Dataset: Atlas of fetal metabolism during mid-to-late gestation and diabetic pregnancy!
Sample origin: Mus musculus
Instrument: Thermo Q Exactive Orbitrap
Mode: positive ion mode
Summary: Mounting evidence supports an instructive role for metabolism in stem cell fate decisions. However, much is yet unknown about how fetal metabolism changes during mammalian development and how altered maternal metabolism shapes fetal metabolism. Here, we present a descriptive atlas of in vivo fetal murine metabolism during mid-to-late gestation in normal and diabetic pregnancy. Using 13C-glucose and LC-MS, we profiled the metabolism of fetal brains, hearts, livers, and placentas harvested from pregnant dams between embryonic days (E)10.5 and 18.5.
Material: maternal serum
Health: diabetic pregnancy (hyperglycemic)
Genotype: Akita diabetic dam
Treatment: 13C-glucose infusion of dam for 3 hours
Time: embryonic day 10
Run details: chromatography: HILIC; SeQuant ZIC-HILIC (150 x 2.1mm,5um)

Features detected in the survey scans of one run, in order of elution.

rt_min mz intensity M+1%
10.49 469.0333 3.3e4 -
10.49 268.9498 3.0e4 -
10.49 487.9187 2.9e4 -
10.49 827.9442 2.9e4 -
10.49 254.9720 2.7e4 -
10.49 306.0255 2.5e4 -
10.49 179.0092 2.4e4 -
10.49 602.9125 2.0e4 -
10.49 155.1062 2.0e4 -
10.49 331.0735 1.9e4 -
10.49 310.9813 1.6e4 -
10.49 191.0328 1.5e4 -
10.49 150.1121 1.2e4 -
10.54 257.9316 1.2e5 -
10.54 192.0498 6.8e4 -
10.54 193.9876 4.7e4 -
10.54 240.9050 3.8e4 -
10.54 273.9061 2.1e4 -
10.54 280.1613 1.2e4 -
10.54 473.9884 1.1e4 -
10.54 238.1793 8.4e3 -
10.60 142.9382 1.8e5 -
10.60 262.8872 6.4e4 -
10.60 198.9429 6.0e4 -
10.60 158.9121 4.2e4 -
10.60 183.9647 3.2e4 -
10.60 212.0625 2.6e4 -
10.60 278.8609 2.6e4 -
10.60 354.0253 2.5e4 -
10.60 393.0007 1.4e4 -
10.60 256.1745 9.7e3 -
10.65 337.0604 2.1e4 -
10.65 205.1291 1.7e4 -
10.65 193.1331 1.0e4 -
10.65 129.0657 7.4e3 -
10.71 334.9642 4.7e4 -
10.71 173.0804 6.5e3 -
10.71 278.2104 6.1e3 -
10.71 202.1068 5.3e3 -
10.71 115.0754 5.2e3 -
10.76 236.9974 2.1e5 17
10.76 172.1156 6.9e4 13
10.76 252.9711 4.2e4 17
10.76 164.1278 3.5e4 -
10.76 132.1017 2.9e4 -
10.76 332.0537 2.1e4 -
10.76 398.9546 2.0e4 -
10.76 334.9737 1.9e4 -
10.76 451.0049 1.3e4 -
10.76 396.9654 1.1e4 -
10.76 529.0878 8.7e3 -
10.76 251.0689 8.2e3 -
10.76 545.0516 8.1e3 -
10.82 407.0417 3.9e5 35
10.82 193.0339 2.8e5 17
10.82 429.0235 2.0e5 40
10.82 218.0256 1.7e5 15
10.82 147.0284 1.6e5 14
10.82 268.0653 1.1e5 19
10.82 266.9656 9.4e4 12
10.82 308.0900 9.1e4 -
10.82 213.0704 8.1e4 -
10.82 509.1708 7.8e4 23
10.82 175.1437 6.4e4 -
10.82 175.0233 6.2e4 -
10.82 256.0419 5.4e4 -
10.82 139.0022 4.1e4 -
10.82 410.0514 4.0e4 -
10.82 288.9475 3.6e4 -
10.82 129.0181 3.3e4 -
10.82 444.9976 3.0e4 -
10.82 409.0180 2.7e4 -
10.82 523.0700 2.7e4 32
10.82 296.0966 2.6e4 -
10.82 351.1018 2.3e4 -
10.82 531.1533 2.2e4 -
10.82 426.1025 1.9e4 -
10.82 288.0372 1.7e4 -
10.82 393.9992 1.7e4 -
10.82 292.9926 1.6e4 -
10.82 392.0101 1.6e4 -
10.82 233.9995 1.6e4 -
10.82 157.0128 1.5e4 -
10.82 622.0048 1.5e4 -
10.82 643.0320 1.4e4 64
10.82 363.1383 1.4e4 -
10.82 314.0331 1.4e4 -
10.82 526.9998 1.3e4 -
10.82 502.9555 8.9e3 -
10.82 546.0601 8.8e3 -
10.82 291.9575 8.1e3 -
10.82 287.0021 7.3e3 -
10.82 240.0075 6.9e3 -
10.82 200.1833 6.8e3 -
10.82 212.1145 6.7e3 -
10.82 146.1172 5.5e3 -
10.82 201.1229 5.4e3 -
10.82 91.0540 5.0e3 -
10.87 283.9921 4.3e4 -
10.87 215.0505 3.9e4 -
10.87 214.9296 2.5e4 -
10.87 432.0333 2.0e4 -
10.87 269.9757 1.6e4 -
10.87 226.1066 5.7e3 -
10.93 213.1202 4.1e4 -
10.93 448.0841 9.7e3 -
10.98 347.1047 4.8e4 23
10.98 133.1141 4.0e4 -
10.98 136.1063 1.2e4 -
10.98 133.1037 9.0e3 -
10.98 133.1061 6.4e3 -
11.04 115.0867 3.7e5 8
11.04 155.0787 2.1e5 7
11.04 344.1837 4.3e4 -
11.04 177.0865 2.8e4 -
11.04 134.0941 2.8e4 -
11.04 70.0657 1.4e4 -
11.04 253.0550 1.2e4 -
11.04 425.1862 1.1e4 -
11.04 357.2482 8.9e3 -
11.04 117.1022 4.5e3 -
11.10 163.1073 4.1e4 -
11.10 177.0606 3.9e4 -
11.10 133.1125 3.3e4 -
11.10 171.0527 1.6e4 -
11.10 275.0368 1.2e4 -
11.10 369.0866 1.2e4 -
11.10 116.0371 1.1e4 -
11.10 133.0898 1.1e4 -
11.10 217.0529 9.0e3 -
11.10 133.1179 5.7e3 -
11.10 185.0889 5.6e3 -
11.10 177.1229 5.1e3 -
11.15 133.0573 2.1e4 -
11.15 133.1388 1.9e4 -
11.15 220.1769 3.7e3 -
11.15 188.1753 2.9e3 -
11.21 133.0792 2.0e4 -
11.21 258.9792 1.8e4 23
11.21 274.9529 4.2e3 -
11.21 354.2834 3.8e3 -
11.27 356.9553 9.1e3 -
11.27 527.9549 4.0e3 -
11.27 187.0961 3.9e3 -
11.27 139.0751 3.7e3 -
11.27 279.0923 3.5e3 -
11.33 189.1341 1.1e5 7
11.33 218.1493 5.9e3 -
11.33 198.1484 4.0e3 -
11.39 183.1100 1.9e5 7
11.39 130.0861 5.1e4 -
11.39 281.0862 3.6e4 -
11.39 144.1015 2.2e4 -
11.39 375.1359 1.9e4 -
11.39 303.0680 1.8e4 -
11.39 205.1177 1.4e4 -
11.39 196.1174 1.2e4 -
11.39 410.0296 1.0e4 -
11.39 199.0838 1.0e4 -
11.39 330.0716 9.1e3 -
11.39 116.1070 7.6e3 -
11.39 397.1179 6.9e3 -
11.39 221.0656 6.9e3 -
11.39 164.1357 5.5e3 -
11.39 317.0549 4.4e3 -
11.39 432.0108 4.1e3 -
11.39 239.1482 3.7e3 -
11.39 180.1014 3.6e3 -
11.39 126.0548 3.6e3 -
11.39 174.1483 3.6e3 -
11.39 118.0513 3.6e3 -
11.45 205.0918 5.9e4 -
11.45 372.2147 4.1e4 -
11.45 161.1811 3.4e4 -
11.45 161.1073 3.0e4 -
11.45 161.1350 2.9e4 -
11.45 161.1224 2.8e4 -
11.45 162.1252 2.8e4 -
11.45 353.0252 1.0e4 -
11.45 245.0840 1.0e4 -
11.45 161.1370 9.7e3 -
11.45 151.0863 3.9e3 -
11.45 183.1373 3.8e3 -
11.45 110.0601 3.5e3 -
11.51 212.1050 1.3e4 -
11.51 157.1696 8.6e3 -
11.51 117.0699 5.2e3 -
11.51 212.1166 4.8e3 -
11.51 226.0969 4.5e3 -
11.51 298.9015 4.5e3 -
11.51 375.0069 4.0e3 -
11.51 145.0492 3.9e3 -
11.51 157.0798 3.9e3 -
11.51 182.0928 3.5e3 -
11.51 187.1321 3.4e3 -
11.57 250.0372 3.6e4 -
11.57 177.1017 2.6e4 -
11.57 160.0754 2.3e4 -
11.57 261.1200 1.7e4 -
11.57 212.0862 1.7e4 -
11.57 202.0680 1.0e4 -
11.57 272.0190 9.9e3 -
11.57 319.1597 8.2e3 -
11.57 203.0521 7.8e3 -
11.57 492.9866 7.2e3 -
11.57 250.9934 5.6e3 -
11.57 212.0740 5.1e3 -
11.57 351.9359 5.0e3 -
11.57 432.8857 4.8e3 -
11.57 251.9772 4.3e3 -
11.57 378.8997 4.1e3 -
11.57 236.1119 3.9e3 -
11.57 129.0908 3.6e3 -
11.57 241.0850 3.6e3 -
11.57 374.9022 3.4e3 -
11.57 197.1531 3.4e3 -
11.63 193.0942 3.8e4 -
11.63 198.9429 2.1e4 -
11.63 262.9060 1.4e4 -
11.63 203.1498 1.4e4 -
11.63 240.9241 1.3e4 -
11.63 391.9591 1.1e4 -
11.63 297.9600 9.9e3 -
11.63 212.0325 9.0e3 -
11.63 273.9591 6.3e3 -
11.63 274.9930 6.2e3 -
11.63 219.9825 5.0e3 -
11.63 140.9587 4.8e3 -
11.63 236.8983 4.7e3 -
11.63 78.9561 4.7e3 -
11.63 315.1479 3.8e3 -
11.63 331.0009 3.8e3 -
11.63 286.2004 3.7e3 -
11.69 142.9478 1.3e5 -
11.69 128.9533 5.7e4 -
11.69 164.9296 5.4e4 -
11.69 220.9246 3.7e4 -
11.69 158.9217 1.8e4 -
11.69 180.9034 1.2e4 -
11.69 242.9064 1.1e4 -
11.69 300.8906 1.0e4 -
11.69 209.0682 9.8e3 -
11.69 313.9821 9.7e3 -
11.69 198.0004 7.7e3 -
11.69 375.9368 7.5e3 -
11.69 346.9805 5.5e3 -
11.69 183.9741 5.4e3 -
11.69 340.8829 5.0e3 -
11.69 276.9197 4.9e3 -
11.69 280.9342 4.7e3 -
11.69 296.0503 4.3e3 -
11.69 370.9807 4.2e3 -
11.69 160.1076 3.9e3 -
11.69 454.8678 3.8e3 -
11.75 144.9271 3.0e4 -
11.75 168.9456 2.1e4 -
11.75 256.0581 2.0e4 -
11.75 400.8860 1.3e4 -
11.75 354.0348 1.2e4 -
11.75 396.9147 1.2e4 -
11.75 197.0164 1.1e4 -
11.75 238.0913 1.0e4 -
11.75 380.8928 9.0e3 -
11.75 318.9377 8.6e3 -
11.75 402.8742 8.5e3 -
11.75 186.9114 8.3e3 -
11.75 184.9196 8.2e3 -
11.75 302.9159 7.3e3 -
11.75 324.8976 6.6e3 -
11.75 215.0759 5.6e3 -
11.75 246.9211 5.1e3 -
11.75 413.1173 4.9e3 -
11.75 189.1225 4.8e3 -
11.75 307.0760 4.7e3 -
11.75 300.9277 4.5e3 -
11.75 295.9718 4.4e3 -
11.75 320.9263 4.4e3 -
11.75 163.0750 3.8e3 -
11.75 106.9717 3.7e3 -
11.75 275.0865 3.5e3 -
11.75 118.1000 3.2e3 -
11.81 325.1593 1.3e4 -
11.81 322.9089 1.1e4 -
11.81 166.9745 7.1e3 -
11.87 216.1701 1.3e4 -
11.93 284.1958 8.3e4 17
11.93 231.0684 4.3e4 -
11.93 428.2738 2.3e4 -
11.93 311.0341 2.0e4 -
11.93 339.2632 9.2e3 -
11.93 358.2316 8.7e3 -
11.98 257.1521 2.4e5 8
11.98 84.0810 9.3e4 -
11.98 289.0524 6.4e4 -
11.98 345.0473 1.9e4 -
11.98 260.1706 1.3e4 -
12.04 129.1019 1.2e5 -
12.04 246.1804 9.6e4 -
12.04 267.0705 8.5e4 -
12.04 207.0500 6.3e4 -
12.04 204.1337 2.8e4 -
12.04 74.0969 2.2e4 -
12.04 169.0357 2.1e4 -
12.04 383.1019 1.4e4 -
12.04 331.1727 1.3e4 -
12.04 106.0863 1.2e4 -
12.04 421.3203 8.5e3 -
12.10 147.1184 3.6e5 -
12.10 337.1807 2.8e5 12
12.10 147.1173 2.5e5 -
12.10 185.0681 2.2e5 8
12.10 147.1271 8.4e4 -
12.10 475.1675 5.4e4 18
12.10 435.1576 5.1e4 -
12.10 361.1201 4.6e4 -
12.10 212.0630 3.2e4 -
12.10 130.1250 3.2e4 -
12.10 130.0704 3.1e4 -
12.10 112.0757 3.0e4 -
12.10 380.1804 2.6e4 -
12.10 375.1364 2.2e4 -
12.10 555.1338 2.2e4 -
12.10 402.1629 2.1e4 -
12.10 457.1395 2.1e4 -
12.10 169.1523 2.0e4 -
12.10 273.0674 2.0e4 -
12.10 169.0718 2.0e4 -
12.10 439.2016 1.9e4 -
12.10 391.1837 1.8e4 -
12.10 335.1856 1.6e4 -
12.10 325.1420 1.6e4 -
12.10 511.1523 1.4e4 -
12.10 305.0262 1.2e4 -
12.10 153.1270 1.2e4 -
12.10 215.1634 1.2e4 -
12.10 139.1114 1.0e4 -
12.10 157.0969 9.4e3 -
12.15 147.0667 3.8e5 9
12.15 147.0914 3.4e5 11
12.15 191.1020 3.3e5 6
12.15 147.1044 1.9e5 -
12.15 129.1020 1.7e5 -
12.15 147.0886 1.7e5 -
12.15 147.1378 1.4e5 -
12.15 147.1202 1.4e5 -
12.15 359.1626 1.2e5 13
12.15 147.1001 1.2e5 -
12.15 147.1219 9.8e4 -
12.15 340.1886 4.4e4 -
12.15 130.1020 3.9e4 -
12.15 212.0836 3.2e4 -
12.15 413.1750 3.2e4 -
12.15 447.0320 3.1e4 -
12.15 317.2170 3.0e4 -
12.15 505.2676 2.5e4 -
12.15 463.2795 2.5e4 -
12.15 212.1031 2.5e4 -
12.15 527.2490 2.4e4 -
12.15 74.0236 2.3e4 -
12.15 131.0831 2.2e4 -
12.15 225.0894 2.0e4 -
12.15 515.1596 1.9e4 -
12.15 212.0151 1.8e4 -
12.15 101.1075 1.6e4 -
12.15 130.0496 1.6e4 -
12.15 128.0704 1.4e4 -
12.15 170.0910 1.3e4 -
12.15 353.1545 1.3e4 -
12.15 212.1084 1.2e4 -
12.15 368.0583 1.2e4 -
12.15 576.0823 1.1e4 -
12.15 595.1253 1.1e4 -
12.21 147.1612 2.1e5 18
12.21 147.1361 1.4e5 -
12.21 147.1237 8.1e4 -
12.21 147.0864 8.1e4 -
12.21 174.1232 5.2e4 -
12.21 147.0975 4.5e4 -
12.21 413.1634 3.7e4 -
12.21 212.1786 1.7e4 -
12.21 351.0443 1.7e4 -
12.21 493.1778 1.6e4 -
12.21 615.1183 1.6e4 -
12.21 212.0732 1.3e4 -
12.21 525.0089 1.2e4 -
12.21 385.2425 1.2e4 -
12.21 136.0614 7.7e3 -
12.27 369.0547 4.0e4 -
12.27 173.1088 3.4e4 -
12.27 207.0914 2.5e4 -
12.27 469.0135 2.2e4 -
12.27 347.0729 2.0e4 -
12.27 285.0682 1.3e4 -
12.27 431.0104 1.3e4 -
12.27 416.0264 1.3e4 -
12.27 362.1237 1.0e4 -
12.32 363.0450 2.1e4 -
12.32 385.0273 1.1e4 -
12.32 449.0211 1.0e4 -
12.38 231.0684 3.6e4 -
